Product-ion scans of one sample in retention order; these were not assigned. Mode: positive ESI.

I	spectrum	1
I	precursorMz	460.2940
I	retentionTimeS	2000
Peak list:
120.9665: 0.10
122.9725: 0.05
145.9972: 0.18
176.9924: 0.86
195.0020: 0.19
204.0378: 0.04
216.1452: 0.04
266.2822: 0.04
280.1439: 0.04
293.2241: 0.05
319.1352: 0.05
337.2722: 0.07
339.2946: 0.04
367.0143: 0.04
399.2254: 0.18
417.2368: 1.00
418.2395: 0.19
419.2555: 0.17
$$$$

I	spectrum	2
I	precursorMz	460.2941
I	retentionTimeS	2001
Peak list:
115.0738: 0.03
120.9264: 0.04
120.9663: 0.13
138.9737: 0.04
145.9972: 0.14
149.0960: 0.04
176.9920: 1.00
195.0021: 0.09
210.0220: 0.05
260.8487: 0.03
316.1836: 0.04
337.2692: 0.15
338.2688: 0.04
399.2237: 0.12
417.2368: 0.77
418.2434: 0.23
418.3727: 0.04
419.2525: 0.08
$$$$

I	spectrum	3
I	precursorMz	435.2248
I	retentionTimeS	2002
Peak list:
115.0746: 0.09
146.9813: 0.11
155.0106: 0.08
203.0428: 0.04
205.0443: 0.02
221.0536: 0.06
266.2846: 1.00
267.2866: 0.05
284.2937: 0.20
321.1426: 0.13
322.1511: 0.03
364.2604: 0.04
420.2887: 0.03
$$$$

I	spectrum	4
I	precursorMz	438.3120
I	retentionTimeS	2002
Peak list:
98.9830: 0.02
142.0272: 0.03
146.9833: 0.03
155.0113: 0.09
221.0555: 0.02
266.2846: 1.00
267.2872: 0.19
268.2964: 0.02
284.2943: 0.21
285.2978: 0.05
321.1433: 0.03
364.2603: 0.04
$$$$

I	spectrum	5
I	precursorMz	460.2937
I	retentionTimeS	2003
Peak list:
105.0732: 0.03
119.0861: 0.03
120.9642: 0.23
145.9973: 0.11
158.9816: 0.04
176.9925: 1.00
177.9896: 0.04
178.9951: 0.03
195.0021: 0.11
196.0023: 0.03
266.2820: 0.05
337.2705: 0.07
338.2741: 0.06
339.1769: 0.04
399.2259: 0.08
417.2368: 0.73
418.2402: 0.12
420.2620: 0.04
$$$$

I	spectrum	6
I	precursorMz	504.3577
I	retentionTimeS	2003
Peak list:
104.1078: 0.62
120.9670: 0.09
145.9954: 0.06
146.9836: 0.09
164.0106: 0.08
195.0019: 0.11
339.2878: 0.22
340.2871: 0.10
341.2941: 0.05
361.2700: 0.08
365.3066: 0.05
441.2350: 0.10
443.2523: 0.14
445.2670: 1.00
446.2734: 0.25
447.2781: 0.04
459.2492: 0.36
460.2498: 0.15
$$$$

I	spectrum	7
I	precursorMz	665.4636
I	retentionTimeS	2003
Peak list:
97.0640: 0.49
104.1074: 0.43
129.0537: 0.49
137.0167: 0.49
138.0543: 0.80
146.9747: 0.43
153.1334: 0.88
166.0323: 0.49
171.1420: 0.71
174.1526: 0.45
239.0899: 0.47
317.1425: 0.55
355.0776: 0.43
362.9330: 0.43
376.1546: 0.43
391.3017: 0.55
485.2702: 1.00
504.3609: 0.51
$$$$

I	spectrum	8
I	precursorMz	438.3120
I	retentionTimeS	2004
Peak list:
115.0741: 0.03
155.0093: 0.07
221.0562: 0.03
241.2153: 0.02
266.2842: 1.00
267.2862: 0.24
268.2926: 0.04
284.2948: 0.23
285.2968: 0.05
364.2596: 0.08
$$$$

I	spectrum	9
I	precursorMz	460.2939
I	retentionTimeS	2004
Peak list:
91.0490: 0.04
115.9643: 0.05
120.0710: 0.05
120.9660: 0.18
124.0309: 0.05
145.9954: 0.12
176.9926: 1.00
195.0022: 0.13
220.0356: 0.04
261.1283: 0.05
320.1520: 0.05
337.2712: 0.16
337.3086: 0.04
338.2741: 0.05
399.2248: 0.12
417.2351: 0.89
418.2419: 0.25
419.2400: 0.06
$$$$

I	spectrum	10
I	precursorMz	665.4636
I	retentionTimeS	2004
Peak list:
104.1083: 0.38
111.0453: 0.37
125.1271: 0.35
135.0897: 0.33
147.0648: 0.55
153.1294: 0.65
171.1382: 1.00
177.1124: 0.42
181.0463: 0.38
200.9526: 0.35
239.0888: 0.50
244.1674: 0.38
292.1903: 0.33
321.2558: 0.37
360.0136: 0.40
445.2663: 0.57
505.3214: 0.40
544.3456: 0.47
$$$$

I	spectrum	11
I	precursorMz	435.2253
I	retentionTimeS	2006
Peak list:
115.0753: 0.12
125.1300: 0.02
146.9817: 0.19
155.0111: 0.09
203.0440: 0.05
221.0551: 0.09
266.2838: 1.00
267.2865: 0.06
284.2950: 0.20
321.1426: 0.18
322.1467: 0.03
364.2583: 0.07
$$$$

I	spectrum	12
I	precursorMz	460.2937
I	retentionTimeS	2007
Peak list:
120.9671: 0.08
133.0983: 0.04
145.9987: 0.08
158.9796: 0.05
165.0936: 0.04
176.9924: 0.97
178.9948: 0.04
195.0048: 0.11
229.9505: 0.03
266.2874: 0.05
290.2802: 0.06
337.2719: 0.09
338.2800: 0.05
399.2272: 0.20
400.2244: 0.04
417.2371: 1.00
418.2419: 0.17
419.2379: 0.07
$$$$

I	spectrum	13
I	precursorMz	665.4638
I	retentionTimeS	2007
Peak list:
104.1083: 0.68
133.0869: 0.58
135.1151: 0.68
135.9066: 0.58
153.1285: 0.84
171.1340: 0.61
184.0764: 1.00
189.1440: 0.68
204.1373: 0.58
207.0936: 0.58
265.9728: 0.58
275.1717: 0.66
299.1504: 0.68
326.0557: 0.87
423.2099: 0.55
485.2626: 0.68
486.2693: 0.55
545.3268: 0.87
$$$$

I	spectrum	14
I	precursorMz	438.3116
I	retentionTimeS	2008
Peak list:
98.9842: 0.02
115.0749: 0.04
146.9810: 0.05
155.0112: 0.09
221.0564: 0.02
266.2846: 1.00
267.2873: 0.21
268.2909: 0.02
284.2944: 0.21
285.2974: 0.05
321.1432: 0.03
322.1454: 0.02
364.2607: 0.07
420.2858: 0.02
$$$$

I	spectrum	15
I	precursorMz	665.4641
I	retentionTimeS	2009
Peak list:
95.0900: 0.41
104.1034: 0.30
133.0858: 0.36
153.1335: 0.33
164.0886: 0.41
171.1384: 1.00
184.0764: 0.83
186.0832: 0.30
213.0699: 0.31
233.1877: 0.36
240.1240: 0.34
257.0951: 0.33
264.2733: 0.30
275.1156: 0.31
316.1874: 0.30
393.2961: 0.30
485.2728: 0.31
544.3338: 0.30
$$$$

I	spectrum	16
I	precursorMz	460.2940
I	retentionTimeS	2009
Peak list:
120.9659: 0.13
145.9979: 0.14
158.9804: 0.03
164.0110: 0.03
176.9924: 1.00
177.0347: 0.03
195.0023: 0.06
263.2336: 0.03
266.2841: 0.04
319.2636: 0.03
337.2714: 0.10
338.2733: 0.03
368.2268: 0.03
399.2245: 0.07
417.2373: 0.64
418.2392: 0.14
419.2434: 0.03
457.9136: 0.02
$$$$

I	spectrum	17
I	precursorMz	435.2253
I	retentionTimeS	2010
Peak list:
115.0760: 0.17
142.0259: 0.02
146.9823: 0.19
155.0096: 0.06
203.0432: 0.07
221.0541: 0.12
266.2841: 1.00
267.2872: 0.07
284.2950: 0.29
321.1434: 0.25
322.1483: 0.02
364.2606: 0.06
$$$$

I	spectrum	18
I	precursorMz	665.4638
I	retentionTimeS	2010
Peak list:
86.0968: 0.45
133.0846: 0.45
147.1160: 0.59
153.1287: 1.00
158.9670: 0.57
171.1372: 0.59
177.1035: 0.45
184.0593: 0.48
188.8925: 0.45
189.1485: 0.75
231.0824: 0.48
243.1464: 0.45
264.2686: 0.89
269.9790: 0.50
294.9392: 0.48
334.0957: 0.48
422.2369: 0.55
482.2573: 0.66
$$$$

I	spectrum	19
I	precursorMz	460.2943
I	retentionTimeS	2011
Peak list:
120.9654: 0.16
133.0983: 0.03
145.9977: 0.17
164.0091: 0.03
170.0916: 0.03
176.9925: 1.00
177.9990: 0.03
191.0491: 0.03
195.0023: 0.14
220.0356: 0.02
266.2794: 0.03
337.2719: 0.09
338.2757: 0.03
368.2192: 0.02
399.2268: 0.08
417.2369: 0.89
418.2374: 0.20
419.2391: 0.03
$$$$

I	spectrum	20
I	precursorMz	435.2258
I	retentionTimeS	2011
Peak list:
109.0991: 0.02
115.0754: 0.15
116.0784: 0.03
146.9819: 0.14
155.0107: 0.07
203.0417: 0.05
221.0548: 0.14
266.2845: 1.00
267.2865: 0.06
284.2943: 0.26
285.2979: 0.03
321.1440: 0.28
322.1510: 0.04
364.2574: 0.04
420.2874: 0.03
$$$$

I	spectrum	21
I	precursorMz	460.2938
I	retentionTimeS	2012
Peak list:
120.9666: 0.06
145.9969: 0.06
158.9760: 0.02
164.0083: 0.02
176.9926: 0.84
177.9973: 0.04
180.9581: 0.02
195.0046: 0.09
203.0283: 0.03
234.8300: 0.03
263.2372: 0.03
336.2155: 0.02
337.2713: 0.10
399.2281: 0.09
400.2289: 0.04
417.2376: 1.00
418.2386: 0.19
419.2428: 0.04
$$$$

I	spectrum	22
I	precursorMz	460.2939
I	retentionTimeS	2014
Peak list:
102.9241: 0.02
119.0883: 0.03
120.9672: 0.12
145.9984: 0.08
155.0312: 0.02
164.0093: 0.04
176.9923: 1.00
177.9947: 0.03
181.8041: 0.02
195.0028: 0.14
337.2705: 0.14
338.2763: 0.04
399.2262: 0.06
400.2325: 0.05
415.4989: 0.02
417.2371: 0.74
418.2398: 0.19
419.2396: 0.06
$$$$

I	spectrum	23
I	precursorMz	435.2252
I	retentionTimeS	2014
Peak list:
115.0748: 0.07
146.9818: 0.14
155.0113: 0.08
203.0416: 0.04
221.0539: 0.10
266.2841: 1.00
267.2863: 0.04
284.2946: 0.21
321.1424: 0.18
364.2613: 0.04
420.2852: 0.03
$$$$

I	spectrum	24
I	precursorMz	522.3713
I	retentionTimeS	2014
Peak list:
69.8835: 0.04
98.9851: 0.08
104.1072: 0.57
105.1091: 0.07
124.9982: 0.07
155.0115: 0.07
162.0783: 0.04
163.0283: 0.04
164.0135: 0.04
184.0738: 1.00
185.0783: 0.11
186.0832: 0.05
223.1579: 0.04
226.9534: 0.07
258.1080: 0.07
316.1842: 0.05
339.2921: 0.21
519.2661: 0.04
$$$$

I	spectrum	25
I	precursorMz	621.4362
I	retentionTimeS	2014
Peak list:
146.9844: 0.31
158.9645: 0.81
167.9775: 0.39
176.9898: 0.31
177.1141: 0.31
193.0603: 0.32
196.0190: 0.30
198.9703: 0.57
226.9501: 0.78
259.8896: 0.34
277.9621: 0.28
288.9302: 0.28
320.1449: 0.37
421.2104: 0.34
422.2083: 0.38
482.2562: 1.00
483.2656: 0.42
555.3005: 0.41
$$$$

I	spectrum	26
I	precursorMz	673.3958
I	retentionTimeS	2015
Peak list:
104.1074: 0.29
129.0582: 0.23
130.0607: 0.25
135.0874: 0.27
153.1250: 0.23
171.1381: 0.33
172.1435: 0.39
177.1088: 0.26
211.1415: 0.24
315.1061: 0.90
316.1092: 0.24
381.2599: 0.96
382.2630: 1.00
421.0082: 0.30
503.2427: 0.94
527.3172: 0.36
528.1836: 0.25
528.3195: 0.24
$$$$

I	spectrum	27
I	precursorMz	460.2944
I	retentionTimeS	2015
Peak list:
120.9666: 0.15
145.9978: 0.11
164.0028: 0.04
165.0143: 0.04
176.9920: 0.79
177.9972: 0.06
195.0030: 0.19
212.2349: 0.04
213.1192: 0.03
220.0359: 0.04
254.2160: 0.03
259.8576: 0.03
266.2810: 0.03
337.2749: 0.09
399.2229: 0.13
417.2370: 1.00
418.2391: 0.19
419.2457: 0.10
$$$$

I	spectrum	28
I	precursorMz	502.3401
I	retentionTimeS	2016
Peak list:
104.1070: 0.63
107.0871: 0.07
120.9673: 0.14
141.0983: 0.09
164.0090: 0.20
171.1368: 0.12
195.0050: 0.12
203.1846: 0.07
264.2678: 0.09
339.2880: 0.20
361.2730: 0.17
363.2849: 0.08
443.2534: 1.00
444.2559: 0.23
445.2666: 0.12
459.2485: 0.34
460.2479: 0.08
502.3391: 0.09
$$$$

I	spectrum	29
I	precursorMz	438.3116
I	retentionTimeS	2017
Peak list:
142.0258: 0.02
155.0103: 0.08
198.0516: 0.03
266.2842: 1.00
267.2871: 0.19
268.2901: 0.03
284.2942: 0.26
285.2984: 0.05
364.2628: 0.05
365.2580: 0.03
$$$$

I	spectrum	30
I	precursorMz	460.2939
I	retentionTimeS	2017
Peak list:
120.9671: 0.15
127.0896: 0.04
129.1034: 0.05
145.9949: 0.11
158.9848: 0.04
161.0998: 0.05
176.9927: 0.94
195.0017: 0.11
220.0313: 0.07
273.1800: 0.05
337.2699: 0.25
338.2813: 0.04
368.2459: 0.05
399.2253: 0.11
417.2360: 1.00
418.2448: 0.17
457.3071: 0.05
460.2897: 0.05
$$$$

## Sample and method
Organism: Homo sapiens
Mass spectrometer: maXis
Method: maXis instrument, HPLC
Clinical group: cystic fibrosis
Material: sputum
Data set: CF sputum HPLC CF v non-CF maxis
